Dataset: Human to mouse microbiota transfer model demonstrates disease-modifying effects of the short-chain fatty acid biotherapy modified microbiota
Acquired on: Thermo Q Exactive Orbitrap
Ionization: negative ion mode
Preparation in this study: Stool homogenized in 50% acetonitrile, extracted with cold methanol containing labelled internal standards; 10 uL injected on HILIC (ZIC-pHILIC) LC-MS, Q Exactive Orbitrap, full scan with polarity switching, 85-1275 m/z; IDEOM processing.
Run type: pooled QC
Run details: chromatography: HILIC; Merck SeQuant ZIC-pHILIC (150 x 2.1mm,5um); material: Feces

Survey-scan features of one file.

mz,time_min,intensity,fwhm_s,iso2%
930.6867,11.84,6.5e4,68,-
609.7867,11.84,5.2e4,30,-
260.0886,11.84,4.9e4,15,-
824.7241,11.86,1.5e5,80,-
406.8579,11.86,1.1e5,36,-
352.8628,11.88,1.0e5,123,-
459.8390,11.88,8.0e4,34,-
303.9025,11.89,2.3e5,49,-
116.9284,11.89,8.5e4,5,-
258.1821,11.89,7.5e4,20,-
718.3047,11.89,6.3e4,15,-
138.8601,11.89,5.1e4,13,-
250.9398,11.89,5.0e4,134,-
442.8525,11.91,1.0e5,34,-
355.8723,11.91,8.1e4,41,-
286.8905,11.91,6.0e4,120,-
548.8167,11.91,5.7e4,36,-
337.8882,11.91,5.3e4,32,-
312.9154,11.92,3.3e5,160,-
344.8767,11.92,3.2e5,69,-
417.8550,11.92,1.8e5,52,-
401.8705,11.92,7.6e4,120,-
556.8053,11.92,6.8e4,28,-
246.8975,11.92,6.6e4,151,-
280.8983,11.92,4.4e4,25,-
291.8950,11.94,3.2e5,149,-
239.9299,11.94,1.2e5,53,-
356.9040,11.94,7.9e4,142,-
314.8997,11.94,6.2e4,32,-
251.4211,11.94,5.3e4,44,-
357.8840,11.94,5.0e4,29,-
100.9790,11.94,4.6e4,23,-
612.7959,11.96,2.6e5,123,-
364.8726,11.96,2.4e5,124,-
336.8877,11.96,2.4e5,53,-
272.9217,11.96,1.8e5,163,-
512.8213,11.96,6.2e4,37,-
458.8276,11.96,6.1e4,27,-
185.9712,11.96,5.5e4,140,-
562.7960,11.96,5.2e4,33,-
